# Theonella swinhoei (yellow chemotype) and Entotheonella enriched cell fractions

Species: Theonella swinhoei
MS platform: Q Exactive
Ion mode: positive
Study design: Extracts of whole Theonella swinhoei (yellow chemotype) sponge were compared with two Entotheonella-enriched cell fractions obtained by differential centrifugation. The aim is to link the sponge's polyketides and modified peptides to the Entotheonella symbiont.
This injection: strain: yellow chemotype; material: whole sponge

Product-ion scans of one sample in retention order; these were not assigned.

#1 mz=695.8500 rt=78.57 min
mz | Abund
:-: | :-:
149.023 | 2205
157.122 | 3955
159.138 | 1019
175.133 | 10000
176.136 | 1030
233.174 | 5093
234.178 | 885
291.216 | 917
309.226 | 795
313.198 | 1196
331.208 | 1290
367.268 | 773
371.238 | 954
389.250 | 3572
390.252 | 747
413.264 | 673
445.276 | 773
447.292 | 4539
448.295 | 1028
505.334 | 4153
506.335 | 1273
563.375 | 3953
564.378 | 1123
621.417 | 3330
622.425 | 1112
677.446 | 705
679.459 | 3257
680.466 | 1401

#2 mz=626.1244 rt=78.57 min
mz | Abund
:-: | :-:
130.159 | 331
133.086 | 553
149.023 | 6816
157.122 | 4600
159.138 | 1350
167.034 | 882
173.117 | 333
175.133 | 10000
176.136 | 1012
227.200 | 8809
233.175 | 4348
234.177 | 317
285.010 | 314
291.216 | 750
309.227 | 726
313.199 | 497
331.209 | 309
367.268 | 669
389.250 | 1549
407.816 | 642
420.808 | 555
425.826 | 811
447.291 | 1755
481.817 | 1235
505.334 | 1830
563.376 | 1730
621.415 | 1433
622.418 | 719

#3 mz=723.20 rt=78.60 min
mz | Abund
:-: | :-:
157.122 | 4062
159.138 | 1027
175.133 | 10000
176.136 | 1102
184.073 | 1179
227.200 | 648
233.175 | 4805
251.185 | 674
291.213 | 972
309.227 | 703
331.209 | 638
367.268 | 890
389.250 | 1660
438.287 | 772
447.292 | 2617
495.265 | 2305
496.271 | 698
505.334 | 2517
506.338 | 652
525.348 | 746
551.327 | 1169
563.376 | 2328
564.380 | 754
621.417 | 2737
622.420 | 899
679.459 | 2864
680.460 | 1020
721.472 | 1304

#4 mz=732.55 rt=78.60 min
mz | Abund
:-: | :-:
157.122 | 3186
158.125 | 374
159.138 | 890
173.118 | 656
174.991 | 403
175.133 | 9937
176.137 | 797
184.073 | 10000
215.164 | 362
233.175 | 4739
234.178 | 618
251.185 | 511
291.216 | 1273
309.227 | 446
340.356 | 380
349.258 | 399
367.268 | 613
389.251 | 687
425.310 | 451
447.294 | 833
505.335 | 718
563.376 | 925
621.420 | 724
622.419 | 338
679.461 | 983
699.475 | 393
730.001 | 1526
730.504 | 1179

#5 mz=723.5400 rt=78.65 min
mz | Abund
:-: | :-:
157.122 | 4426
159.138 | 1011
175.133 | 10000
176.137 | 1034
233.174 | 4973
291.212 | 852
313.198 | 968
331.210 | 1014
371.241 | 805
389.250 | 3875
409.266 | 1022
438.288 | 1142
447.293 | 4285
467.309 | 883
467.811 | 748
495.266 | 2227
496.267 | 770
505.334 | 4250
551.329 | 1165
554.371 | 748
563.376 | 3867
564.379 | 901
583.392 | 892
621.417 | 4197
622.421 | 864
679.459 | 4253
680.464 | 1211
721.468 | 1234

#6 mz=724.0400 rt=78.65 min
mz | Abund
:-: | :-:
157.122 | 4658
159.138 | 984
175.133 | 10000
176.136 | 924
233.174 | 4624
291.218 | 883
309.228 | 801
313.197 | 961
331.209 | 1538
371.242 | 800
389.250 | 3955
438.285 | 810
447.293 | 5166
448.296 | 854
467.308 | 788
495.265 | 2001
496.267 | 1057
496.332 | 816
505.334 | 4912
506.337 | 976
551.326 | 750
563.377 | 4438
564.381 | 970
619.403 | 771
621.418 | 5034
622.422 | 1007
679.460 | 4351
680.463 | 1412

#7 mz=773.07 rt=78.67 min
mz | Abund
:-: | :-:
173.118 | 536
175.133 | 10000
176.136 | 1088
184.073 | 1799
193.143 | 285
215.163 | 320
233.174 | 5435
234.177 | 817
251.185 | 687
291.216 | 1113
301.141 | 1495
309.226 | 719
367.268 | 405
383.204 | 3171
384.204 | 324
389.248 | 707
413.266 | 4910
414.271 | 1459
425.311 | 594
447.292 | 1825
505.333 | 1870
563.376 | 1957
564.380 | 309
621.415 | 1550
679.458 | 2021
680.461 | 291
737.504 | 1760
771.488 | 4236

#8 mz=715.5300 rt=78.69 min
mz | Abund
:-: | :-:
149.023 | 1176
157.122 | 4626
158.126 | 504
159.138 | 892
173.117 | 609
175.133 | 10000
176.136 | 1088
215.163 | 648
227.200 | 3728
228.204 | 476
233.174 | 4795
234.178 | 719
251.185 | 607
291.216 | 971
309.226 | 779
331.207 | 429
367.268 | 609
389.251 | 1377
425.309 | 585
447.292 | 1686
448.295 | 502
505.334 | 1859
563.378 | 1761
564.379 | 443
621.418 | 1927
622.419 | 566
679.460 | 1953
680.462 | 565

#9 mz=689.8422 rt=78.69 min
mz | Abund
:-: | :-:
149.023 | 2239
157.122 | 4060
159.138 | 992
173.117 | 632
175.133 | 10000
176.136 | 1005
227.200 | 1460
233.175 | 4602
234.179 | 582
251.185 | 624
255.231 | 522
291.215 | 972
301.141 | 1345
309.227 | 645
367.268 | 546
389.251 | 1543
413.266 | 1895
447.292 | 1768
448.297 | 547
505.335 | 1654
506.335 | 601
563.376 | 1741
621.420 | 1978
622.422 | 635
679.459 | 1897
680.459 | 748
687.472 | 951
687.802 | 757

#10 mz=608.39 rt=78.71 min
mz | Abund
:-: | :-:
131.070 | 576
133.086 | 7603
149.023 | 817
157.122 | 4199
159.138 | 745
173.117 | 574
175.133 | 10000
176.136 | 1204
177.112 | 1549
233.174 | 3616
239.094 | 833
265.962 | 665
285.009 | 1677
291.216 | 796
299.060 | 999
309.227 | 610
313.197 | 833
331.208 | 709
355.070 | 1744
367.268 | 674
371.238 | 560
389.249 | 2271
447.292 | 3445
448.297 | 563
505.333 | 3079
561.357 | 364
563.377 | 2181
564.380 | 628

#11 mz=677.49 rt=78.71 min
mz | Abund
:-: | :-:
149.023 | 1241
157.122 | 4165
158.126 | 571
159.138 | 781
173.117 | 498
175.133 | 10000
176.136 | 1036
215.163 | 390
227.200 | 463
233.175 | 4561
234.178 | 704
247.206 | 854
251.185 | 606
278.284 | 611
291.217 | 698
291.228 | 604
309.227 | 646
349.259 | 464
367.268 | 565
389.250 | 1104
447.293 | 1566
448.296 | 386
505.334 | 1588
563.377 | 1571
564.383 | 459
621.418 | 1663
622.421 | 565
675.508 | 559

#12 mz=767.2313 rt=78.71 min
mz | Abund
:-: | :-:
159.138 | 1058
167.034 | 1561
172.094 | 698
173.117 | 617
175.133 | 10000
176.136 | 1071
184.073 | 626
185.081 | 1686
199.169 | 756
215.164 | 484
227.200 | 1125
233.174 | 4819
234.178 | 737
247.205 | 811
255.232 | 578
291.217 | 822
309.227 | 523
389.252 | 525
447.294 | 696
505.335 | 629
563.380 | 818
583.394 | 529
621.415 | 760
679.460 | 905
737.502 | 1140
764.859 | 1865
765.195 | 1823
765.506 | 2151

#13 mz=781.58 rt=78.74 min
mz | Abund
:-: | :-:
173.117 | 565
175.133 | 10000
176.136 | 964
227.200 | 1317
233.174 | 4902
234.178 | 717
251.185 | 806
255.231 | 818
291.216 | 861
301.140 | 550
309.226 | 600
313.196 | 582
331.210 | 618
367.268 | 739
389.250 | 1353
393.297 | 5332
413.266 | 2332
425.310 | 612
447.293 | 2406
505.336 | 2581
563.375 | 2263
621.418 | 2588
622.425 | 698
679.460 | 2773
680.464 | 849
737.504 | 2881
738.504 | 769
779.514 | 627

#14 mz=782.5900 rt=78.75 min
mz | Abund
:-: | :-:
175.133 | 8760
233.175 | 3828
291.216 | 1125
313.198 | 1342
331.208 | 1821
371.240 | 1215
389.250 | 5063
393.297 | 10000
394.299 | 1769
413.265 | 4341
438.285 | 989
447.293 | 6714
448.297 | 1318
487.323 | 997
503.316 | 1279
505.334 | 6152
506.336 | 1348
545.363 | 1105
561.360 | 1115
563.376 | 6152
564.380 | 1986
621.417 | 7075
622.424 | 1399
677.440 | 1338
679.459 | 7334
680.467 | 1736
737.501 | 6860
738.506 | 2571

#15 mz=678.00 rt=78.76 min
mz | Abund
:-: | :-:
149.023 | 1176
157.122 | 2800
158.126 | 431
159.138 | 822
173.133 | 224
175.133 | 6177
176.136 | 682
227.200 | 248
233.175 | 2729
247.207 | 228
251.184 | 286
278.284 | 517
291.216 | 264
309.227 | 616
367.268 | 282
389.248 | 294
439.204 | 1340
447.293 | 1006
495.266 | 10000
505.336 | 886
551.329 | 5752
563.378 | 945
607.389 | 1230
621.419 | 983

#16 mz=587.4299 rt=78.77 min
mz | Abund
:-: | :-:
130.159 | 849
133.086 | 1102
149.023 | 1598
157.122 | 4277
159.138 | 767
175.133 | 10000
176.136 | 1017
227.200 | 3142
228.204 | 2681
233.175 | 3367
301.141 | 995
313.273 | 3828
314.276 | 1067
377.804 | 1797
389.250 | 2245
409.266 | 794
413.266 | 3928
420.808 | 875
422.803 | 8950
423.805 | 1754
447.293 | 3240
448.295 | 819
467.802 | 1521
485.809 | 1838
505.334 | 3115
506.335 | 938
551.503 | 1903
563.376 | 2520

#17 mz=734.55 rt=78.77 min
mz | Abund
:-: | :-:
157.122 | 3774
158.126 | 239
159.138 | 944
166.128 | 418
173.117 | 557
174.992 | 472
175.133 | 10000
176.136 | 1121
184.073 | 7427
185.077 | 483
215.163 | 266
227.200 | 1881
231.159 | 268
233.174 | 4966
234.178 | 554
251.185 | 542
255.231 | 785
291.216 | 1357
309.227 | 543
367.268 | 818
389.250 | 731
447.292 | 1011
505.335 | 1160
563.374 | 1042
621.422 | 1387
679.459 | 1359
680.467 | 449

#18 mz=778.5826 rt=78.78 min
mz | Abund
:-: | :-:
167.034 | 2605
175.133 | 10000
176.136 | 1058
227.200 | 2128
233.174 | 5386
241.179 | 848
255.232 | 1711
291.215 | 1376
313.198 | 992
331.208 | 1050
367.268 | 888
389.250 | 2710
429.281 | 714
447.292 | 4817
448.297 | 1018
487.322 | 935
505.334 | 5444
506.338 | 1237
545.366 | 803
563.376 | 4731
564.379 | 1552
621.419 | 5620
622.423 | 1655
679.459 | 5156
680.464 | 2732
735.484 | 692
737.501 | 6196
738.505 | 2292

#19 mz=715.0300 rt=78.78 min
mz | Abund
:-: | :-:
149.024 | 1405
157.122 | 4473
158.125 | 402
159.138 | 980
173.117 | 713
175.133 | 10000
176.136 | 1221
193.143 | 251
215.164 | 387
227.200 | 3477
231.160 | 400
233.174 | 5635
234.178 | 544
251.185 | 660
291.216 | 889
309.226 | 833
349.256 | 476
367.269 | 707
389.249 | 611
407.298 | 236
425.311 | 626
447.293 | 1177
505.334 | 1206
563.374 | 1199
621.417 | 1176
679.461 | 1469
680.457 | 240
713.515 | 590

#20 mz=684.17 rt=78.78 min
mz | Abund
:-: | :-:
149.023 | 4900
157.122 | 3894
175.133 | 10000
177.164 | 1245
233.175 | 5439
259.241 | 1462
359.028 | 2759
363.289 | 1648
380.244 | 1224
389.251 | 2671
409.265 | 1488
438.284 | 1296
446.382 | 2664
447.292 | 4717
448.295 | 1171
467.307 | 1945
495.263 | 1215
496.267 | 3142
496.330 | 1199
497.270 | 1212
505.334 | 4395
525.350 | 1176
552.333 | 1165
563.375 | 4219
621.416 | 3816
679.460 | 4082
680.464 | 2343
681.462 | 1592

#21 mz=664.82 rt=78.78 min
mz | Abund
:-: | :-:
149.023 | 345
157.122 | 1611
159.138 | 307
175.133 | 3545
176.136 | 327
227.201 | 611
233.175 | 1500
251.184 | 278
291.216 | 363
309.227 | 304
327.077 | 267
359.029 | 481
367.268 | 316
383.141 | 947
384.143 | 261
389.252 | 267
439.203 | 4001
440.206 | 1429
447.292 | 473
495.265 | 10000
496.269 | 3831
497.271 | 1036
505.333 | 363
551.329 | 1544
552.331 | 914
563.377 | 443
607.390 | 226
621.419 | 434

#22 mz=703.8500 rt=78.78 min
mz | Abund
:-: | :-:
149.023 | 2003
157.122 | 3738
175.133 | 10000
176.136 | 1353
233.175 | 4722
291.216 | 1080
312.326 | 2556
313.198 | 944
331.209 | 1257
371.239 | 844
389.250 | 3499
409.266 | 1196
429.280 | 870
438.287 | 1235
447.292 | 4775
448.297 | 1115
467.307 | 1370
496.328 | 1127
505.334 | 4761
506.337 | 1242
525.350 | 948
563.376 | 4980
564.380 | 1304
621.418 | 4888
622.422 | 1855
679.460 | 5327
680.463 | 2180
701.386 | 3079

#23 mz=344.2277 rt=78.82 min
mz | Abund
:-: | :-:
62.061 | 212
87.045 | 358
89.060 | 10000
90.064 | 515
96.081 | 206
98.985 | 2620
133.086 | 3613
134.089 | 261
174.992 | 289
177.112 | 396

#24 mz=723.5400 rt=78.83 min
mz | Abund
:-: | :-:
157.122 | 4492
175.133 | 10000
233.175 | 4858
313.197 | 1443
331.209 | 1777
380.246 | 1099
389.251 | 4939
409.267 | 1403
438.287 | 2068
447.292 | 6089
467.308 | 1541
495.266 | 2864
496.329 | 1963
496.832 | 1445
505.334 | 6055
506.336 | 1069
525.352 | 1732
551.328 | 1504
554.371 | 1224
563.376 | 5776
564.384 | 1097
583.392 | 1512
612.411 | 1154
621.418 | 5649
622.422 | 1296
679.461 | 5674
680.463 | 1753
721.472 | 3032

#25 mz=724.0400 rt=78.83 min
mz | Abund
:-: | :-:
157.122 | 4609
159.138 | 1036
175.133 | 10000
176.136 | 1221
184.073 | 436
233.175 | 4670
291.217 | 826
309.226 | 724
313.198 | 717
331.209 | 1193
371.240 | 402
389.250 | 2571
429.281 | 694
447.292 | 3218
495.264 | 2479
496.268 | 740
505.334 | 3838
506.338 | 694
551.331 | 837
561.360 | 438
563.375 | 3130
564.379 | 750
621.417 | 3638
622.420 | 981
677.442 | 704
679.460 | 2773
680.460 | 1188
721.470 | 436

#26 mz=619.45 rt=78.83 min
mz | Abund
:-: | :-:
174.073 | 288
175.133 | 10000
176.136 | 1212
215.165 | 292
227.200 | 1462
229.141 | 1415
230.247 | 498
233.174 | 4644
251.184 | 417
277.214 | 340
291.216 | 985
309.228 | 508
331.207 | 380
367.269 | 359
389.250 | 509
413.263 | 982
447.291 | 2100
475.828 | 553
476.830 | 268
477.823 | 2671
493.840 | 1072
495.832 | 2817
505.333 | 1245
555.929 | 298
563.375 | 1169
564.380 | 458
617.459 | 540
619.443 | 8413

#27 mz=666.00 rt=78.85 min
mz | Abund
:-: | :-:
157.122 | 3752
159.138 | 740
175.133 | 8887
227.201 | 1525
233.175 | 3982
291.215 | 897
309.225 | 751
313.198 | 733
331.208 | 1133
359.027 | 2634
371.239 | 872
383.140 | 1188
389.251 | 2742
439.202 | 4031
440.206 | 1776
447.292 | 3523
495.265 | 10000
496.268 | 6748
497.273 | 1731
505.334 | 2830
506.337 | 1008
551.329 | 1553
552.331 | 1236
563.378 | 3171
621.417 | 2920
622.420 | 898
663.459 | 1256
664.458 | 1201

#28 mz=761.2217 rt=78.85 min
mz | Abund
:-: | :-:
157.122 | 2913
175.133 | 7104
184.073 | 7202
227.200 | 3391
233.175 | 4011
313.199 | 962
331.208 | 1014
389.251 | 2905
393.297 | 1580
409.266 | 1665
438.289 | 1310
447.293 | 3474
467.308 | 1639
467.809 | 1214
496.330 | 1669
505.334 | 3413
525.352 | 1606
554.372 | 972
563.376 | 4036
564.381 | 1128
583.393 | 1048
621.419 | 4102
679.460 | 4514
680.461 | 1466
737.502 | 4304
738.506 | 1726
759.022 | 3206
759.430 | 10000

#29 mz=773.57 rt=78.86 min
mz | Abund
:-: | :-:
173.117 | 534
175.133 | 10000
176.136 | 933
184.073 | 1041
215.164 | 437
233.174 | 4700
234.178 | 643
251.184 | 527
291.216 | 919
309.226 | 668
313.197 | 443
367.270 | 686
383.203 | 1173
389.251 | 1243
413.265 | 1863
414.268 | 706
447.292 | 1714
505.333 | 1726
506.338 | 445
563.378 | 1530
603.407 | 496
621.418 | 1626
622.420 | 529
679.460 | 1934
680.462 | 612
737.500 | 1815
738.505 | 556
771.486 | 1648

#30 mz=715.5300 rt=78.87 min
mz | Abund
:-: | :-:
149.023 | 1268
157.122 | 3967
158.126 | 527
159.138 | 1008
173.118 | 652
175.133 | 10000
176.136 | 1077
227.200 | 2908
233.175 | 4746
234.178 | 728
251.185 | 681
291.215 | 976
309.226 | 684
331.208 | 475
349.257 | 376
367.267 | 683
371.238 | 387
389.251 | 1284
425.309 | 411
447.292 | 1710
448.295 | 387
505.333 | 1992
563.375 | 1847
564.379 | 499
621.418 | 1953
622.421 | 450
679.460 | 1796
680.458 | 667

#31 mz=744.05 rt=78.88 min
mz | Abund
:-: | :-:
157.122 | 4121
159.138 | 1044
175.133 | 10000
184.073 | 5210
233.175 | 4575
299.061 | 2119
300.062 | 1037
331.208 | 964
359.028 | 1061
389.250 | 3008
409.266 | 1214
413.266 | 1847
438.287 | 1572
447.292 | 3740
467.307 | 1334
496.328 | 1322
505.334 | 3613
506.339 | 1238
525.348 | 1200
554.367 | 966
563.376 | 4185
564.379 | 1212
621.418 | 4060
622.422 | 1558
679.459 | 4602
680.462 | 1771
737.503 | 4751
738.505 | 2345

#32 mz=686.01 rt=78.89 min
mz | Abund
:-: | :-:
149.023 | 8198
157.122 | 5034
159.138 | 1027
175.133 | 10000
176.136 | 1176
233.174 | 4570
285.009 | 876
291.216 | 997
309.227 | 1129
331.208 | 814
355.069 | 782
359.028 | 2245
360.027 | 955
363.291 | 1082
389.250 | 2245
446.384 | 1965
447.292 | 2600
460.362 | 820
467.306 | 769
496.330 | 896
505.333 | 2443
563.376 | 2791
564.379 | 865
621.418 | 2710
622.422 | 974
679.460 | 2805
680.463 | 1023
684.437 | 867

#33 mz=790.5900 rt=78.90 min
mz | Abund
:-: | :-:
173.117 | 421
175.133 | 10000
176.136 | 449
184.074 | 1443
215.163 | 353
227.200 | 586
233.175 | 4761
251.185 | 510
291.217 | 954
309.279 | 545
349.257 | 292
356.209 | 308
367.269 | 386
389.248 | 830
447.293 | 493
505.331 | 912
563.374 | 1001
621.418 | 489
622.424 | 426
679.460 | 1233
737.502 | 1367
738.503 | 361
757.518 | 954
758.022 | 586
787.539 | 988
788.043 | 6318
788.545 | 3467
789.048 | 529

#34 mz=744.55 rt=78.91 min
mz | Abund
:-: | :-:
157.122 | 4685
159.138 | 1238
175.133 | 10000
176.136 | 1039
184.073 | 8354
233.174 | 5552
291.216 | 1144
299.062 | 1427
359.026 | 1059
389.250 | 2520
409.266 | 1268
413.266 | 1927
438.288 | 1747
447.293 | 2927
467.310 | 1714
496.328 | 1708
496.829 | 1025
505.335 | 3354
506.342 | 1006
525.349 | 1016
554.370 | 1236
563.377 | 2830
621.418 | 3137
622.419 | 1287
679.460 | 3513
680.464 | 1433
737.502 | 3621
738.507 | 1754

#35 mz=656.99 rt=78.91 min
mz | Abund
:-: | :-:
149.024 | 863
157.122 | 4331
158.126 | 270
159.138 | 1044
173.117 | 683
175.133 | 10000
176.136 | 1165
193.143 | 204
215.164 | 242
227.201 | 1579
231.159 | 218
233.174 | 4213
234.177 | 671
251.185 | 800
291.216 | 735
309.227 | 719
349.258 | 273
367.269 | 705
389.248 | 560
413.264 | 555
425.309 | 268
447.291 | 1071
505.332 | 890
563.375 | 1215
621.417 | 1075
655.336 | 252

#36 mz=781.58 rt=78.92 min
mz | Abund
:-: | :-:
175.133 | 10000
176.136 | 1006
227.200 | 1118
233.174 | 4924
291.216 | 1114
313.198 | 1259
331.209 | 1349
367.267 | 1014
389.250 | 3259
393.297 | 6641
409.264 | 1104
413.266 | 3296
438.288 | 1237
447.292 | 5078
467.308 | 1544
496.326 | 1392
505.334 | 4639
506.338 | 1104
525.350 | 1299
563.376 | 4539
564.381 | 1058
612.412 | 1152
621.418 | 5405
622.423 | 1108
679.459 | 5146
680.462 | 1338
737.501 | 5630
738.503 | 2020

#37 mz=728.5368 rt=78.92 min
mz | Abund
:-: | :-:
157.122 | 3944
159.138 | 1135
175.133 | 10000
176.136 | 945
233.175 | 4600
234.178 | 730
251.185 | 600
291.216 | 1265
313.198 | 1019
331.209 | 1300
371.240 | 807
389.250 | 3486
390.253 | 1202
429.281 | 625
447.292 | 3941
448.296 | 1531
505.335 | 3722
506.338 | 1758
563.376 | 3464
564.380 | 1883
621.418 | 3538
622.422 | 1611
623.423 | 628
679.459 | 3499
680.464 | 1835
726.164 | 980
726.498 | 956

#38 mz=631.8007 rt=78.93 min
mz | Abund
:-: | :-:
133.086 | 1196
149.023 | 3352
157.122 | 4146
159.138 | 861
165.091 | 529
175.133 | 10000
176.136 | 974
227.200 | 875
228.204 | 685
233.174 | 3669
234.178 | 639
247.205 | 829
251.186 | 576
291.217 | 645
301.140 | 649
309.226 | 634
367.269 | 505
377.805 | 554
389.250 | 694
413.266 | 1680
414.269 | 587
422.803 | 3208
423.804 | 1193
447.293 | 947
485.813 | 820
505.334 | 962
563.377 | 951
621.420 | 1057

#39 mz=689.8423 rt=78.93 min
mz | Abund
:-: | :-:
149.023 | 2260
157.122 | 4150
158.126 | 492
159.138 | 888
173.117 | 563
175.133 | 10000
176.136 | 1019
227.200 | 1390
233.174 | 4797
234.179 | 529
251.185 | 592
291.216 | 1274
301.141 | 1355
313.198 | 523
331.210 | 615
367.268 | 565
389.249 | 1515
413.266 | 2035
447.292 | 2195
505.334 | 2108
506.338 | 574
563.377 | 1924
621.417 | 1748
622.422 | 614
679.460 | 1974
680.464 | 692
687.465 | 1344
687.802 | 1530

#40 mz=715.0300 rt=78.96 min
mz | Abund
:-: | :-:
149.023 | 899
157.122 | 4243
158.126 | 381
159.138 | 994
173.117 | 443
175.133 | 10000
176.136 | 1206
227.201 | 2554
233.175 | 4790
234.178 | 774
251.186 | 696
283.262 | 318
291.216 | 1067
309.228 | 694
331.208 | 359
349.257 | 446
367.268 | 693
389.250 | 766
425.313 | 374
447.293 | 1305
487.324 | 320
505.334 | 1321
563.377 | 1289
621.418 | 1455
622.423 | 380
679.460 | 1056
680.468 | 366
713.516 | 689

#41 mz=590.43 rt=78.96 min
mz | Abund
:-: | :-:
165.091 | 1423
172.094 | 2664
174.071 | 998
175.133 | 10000
176.136 | 929
177.112 | 1487
233.174 | 4060
247.205 | 2148
291.233 | 3736
301.141 | 2127
321.168 | 1025
367.269 | 805
377.804 | 965
380.245 | 946
389.253 | 1473
413.266 | 8496
414.268 | 2456
422.803 | 4861
423.803 | 1805
424.803 | 797
438.286 | 1429
447.294 | 1764
467.306 | 1019
467.805 | 1641
485.812 | 1341
505.337 | 1393
563.380 | 1444
588.455 | 1820

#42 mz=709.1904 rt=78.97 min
mz | Abund
:-: | :-:
149.023 | 852
157.122 | 3774
158.126 | 431
159.138 | 953
173.117 | 591
175.133 | 10000
176.136 | 1050
184.074 | 358
215.164 | 372
227.200 | 3428
228.204 | 510
233.174 | 4561
234.178 | 619
251.185 | 547
291.216 | 1116
309.227 | 556
349.259 | 382
367.270 | 607
389.250 | 413
425.312 | 347
447.295 | 589
472.401 | 616
505.334 | 553
563.377 | 641
621.417 | 679
679.460 | 734
706.815 | 450
707.489 | 1451

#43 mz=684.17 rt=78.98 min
mz | Abund
:-: | :-:
149.023 | 4290
157.122 | 4226
159.138 | 902
175.133 | 10000
176.136 | 858
177.164 | 895
233.175 | 4546
259.242 | 891
285.010 | 795
291.217 | 920
359.028 | 1702
363.289 | 726
389.250 | 2137
438.289 | 741
446.384 | 2367
447.293 | 2732
460.359 | 1094
496.269 | 2139
497.271 | 1343
505.334 | 2988
552.332 | 959
563.375 | 3018
564.378 | 974
621.418 | 2795
622.422 | 1018
679.461 | 3518
680.464 | 1322
681.468 | 989

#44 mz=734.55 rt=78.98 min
mz | Abund
:-: | :-:
157.122 | 2720
159.138 | 609
174.992 | 431
175.133 | 6816
176.136 | 731
184.073 | 10000
185.077 | 563
227.200 | 1184
233.175 | 2991
234.178 | 430
251.185 | 480
255.231 | 900
291.216 | 659
389.252 | 964
438.286 | 257
447.292 | 1851
505.334 | 1602
525.347 | 479
545.370 | 255
554.873 | 442
563.373 | 1580
621.419 | 1833
622.422 | 565
679.458 | 2078
680.464 | 681
699.480 | 795
699.978 | 446
734.545 | 485

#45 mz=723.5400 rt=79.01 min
mz | Abund
:-: | :-:
157.122 | 4243
159.138 | 1073
175.133 | 10000
176.136 | 1141
233.174 | 4446
291.217 | 915
331.209 | 1080
367.268 | 880
371.240 | 1163
380.244 | 985
389.250 | 3730
409.265 | 1158
438.286 | 1338
447.292 | 5068
448.296 | 949
467.306 | 1311
495.265 | 2296
496.329 | 1462
505.334 | 4695
506.334 | 923
551.330 | 1052
563.376 | 4441
564.378 | 1013
621.417 | 5083
622.420 | 1318
679.460 | 4939
680.460 | 1276
721.472 | 1602

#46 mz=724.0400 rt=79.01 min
mz | Abund
:-: | :-:
157.122 | 4475
159.138 | 959
175.133 | 10000
176.136 | 1153
233.175 | 4707
313.199 | 1262
331.208 | 1882
389.250 | 4866
409.266 | 1091
429.279 | 1187
438.288 | 1456
447.292 | 6094
448.297 | 1155
487.323 | 1065
495.266 | 2559
496.327 | 988
505.334 | 5957
506.335 | 1091
545.365 | 1005
551.329 | 1318
563.376 | 5879
564.378 | 1219
619.401 | 1097
621.418 | 5625
622.421 | 1484
679.460 | 5454
680.461 | 1672
721.474 | 1254

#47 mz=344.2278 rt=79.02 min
mz | Abund
:-: | :-:
62.061 | 212
87.045 | 394
89.060 | 10000
90.064 | 568
96.081 | 266
98.985 | 3972
130.159 | 243
133.086 | 3914
134.089 | 263
174.992 | 516
177.112 | 454

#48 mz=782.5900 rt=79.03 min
mz | Abund
:-: | :-:
175.133 | 10000
176.136 | 964
233.174 | 4319
291.216 | 936
313.197 | 1361
331.210 | 1416
389.250 | 4890
390.253 | 915
393.297 | 9995
394.300 | 2009
413.266 | 4348
414.268 | 1019
429.282 | 1000
447.292 | 6606
448.295 | 1431
505.334 | 5435
506.337 | 1506
561.359 | 986
563.377 | 6309
564.380 | 1743
603.406 | 999
621.418 | 6353
622.422 | 1832
677.445 | 1040
679.460 | 6294
680.465 | 1897
737.500 | 6284
738.507 | 2642

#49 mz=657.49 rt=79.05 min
mz | Abund
:-: | :-:
149.023 | 540
157.122 | 4095
158.126 | 526
159.138 | 937
173.117 | 501
175.133 | 10000
176.136 | 819
215.164 | 246
227.201 | 1684
233.175 | 4197
234.178 | 758
251.185 | 703
291.216 | 893
309.226 | 539
331.208 | 489
349.259 | 436
367.269 | 868
371.238 | 213
389.251 | 1197
413.264 | 482
425.310 | 250
447.291 | 1820
505.334 | 1947
506.337 | 243
563.376 | 1560
564.380 | 213
621.418 | 1921
622.421 | 547

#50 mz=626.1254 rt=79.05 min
mz | Abund
:-: | :-:
133.086 | 531
149.023 | 7627
157.122 | 5112
158.125 | 534
159.138 | 1093
167.034 | 776
173.117 | 514
175.133 | 10000
176.137 | 1017
227.200 | 8643
233.175 | 4033
234.178 | 505
251.186 | 517
291.217 | 991
309.227 | 604
331.209 | 685
367.268 | 854
389.250 | 1395
425.827 | 810
447.293 | 2064
448.295 | 753
481.816 | 1107
505.333 | 1927
506.337 | 545
563.377 | 1818
564.378 | 801
621.418 | 2086
622.422 | 784

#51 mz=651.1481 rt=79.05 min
mz | Abund
:-: | :-:
149.023 | 1436
157.122 | 4036
158.126 | 457
159.138 | 1011
171.138 | 556
173.117 | 494
175.133 | 10000
176.136 | 1154
177.112 | 772
215.164 | 272
227.200 | 557
233.175 | 4077
234.178 | 685
251.184 | 505
263.081 | 453
264.267 | 617
265.961 | 229
291.217 | 978
309.226 | 560
349.260 | 278
362.148 | 251
367.267 | 284
389.249 | 500
447.292 | 695
505.333 | 744
563.376 | 721
621.416 | 482
649.431 | 522
